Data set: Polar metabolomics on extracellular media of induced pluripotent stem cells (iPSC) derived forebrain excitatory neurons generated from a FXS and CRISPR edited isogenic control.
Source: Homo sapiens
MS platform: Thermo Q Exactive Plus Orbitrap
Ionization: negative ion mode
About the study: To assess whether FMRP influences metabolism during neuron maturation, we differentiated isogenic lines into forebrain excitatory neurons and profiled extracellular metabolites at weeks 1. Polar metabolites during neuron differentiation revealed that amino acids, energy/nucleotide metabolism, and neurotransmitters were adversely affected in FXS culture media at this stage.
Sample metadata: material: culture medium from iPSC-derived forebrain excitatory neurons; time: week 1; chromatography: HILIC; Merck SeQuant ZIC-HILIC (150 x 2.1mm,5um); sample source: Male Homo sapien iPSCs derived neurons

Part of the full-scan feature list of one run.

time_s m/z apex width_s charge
406 117.019 2.4e5 7 -
406 214.073 2.4e5 10 -
406 94.003 2.4e5 4 -
406 134.071 2.4e5 9 -
406 160.062 2.4e5 6 -
406 164.046 2.3e5 7 -
406 200.094 2.3e5 9 -
406 135.055 2.3e5 7 -
406 228.089 2.3e5 4 -
406 185.083 2.2e5 10 -
406 114.049 2.1e5 10 -
406 135.030 1.9e5 6 -
406 162.078 1.8e5 6 -
406 120.019 1.8e5 9 -
406 135.067 1.8e5 9 -
406 191.057 1.8e5 9 -
406 150.030 1.8e5 7 -
406 155.035 1.7e5 10 -
406 151.062 1.7e5 7 -
406 159.030 1.6e5 9 -
406 166.061 1.6e5 20 -
406 178.061 1.6e5 6 -
406 200.057 1.6e5 7 -
406 239.105 1.6e5 4 -
406 148.062 1.5e5 7 -
406 169.051 1.5e5 10 -
406 224.094 1.5e5 4 -
406 113.035 1.5e5 53 -
406 147.030 1.4e5 6 -
406 193.072 1.4e5 7 -
406 191.093 1.4e5 56 -
406 199.062 1.4e5 7 -
406 142.040 1.4e5 9 -
406 188.093 1.4e5 18 -
406 135.019 1.4e5 7 -
406 158.035 1.3e5 7 -
406 176.046 1.3e5 14 -
406 164.082 1.3e5 86 -
406 176.057 1.3e5 7 -
406 229.084 1.3e5 4 -
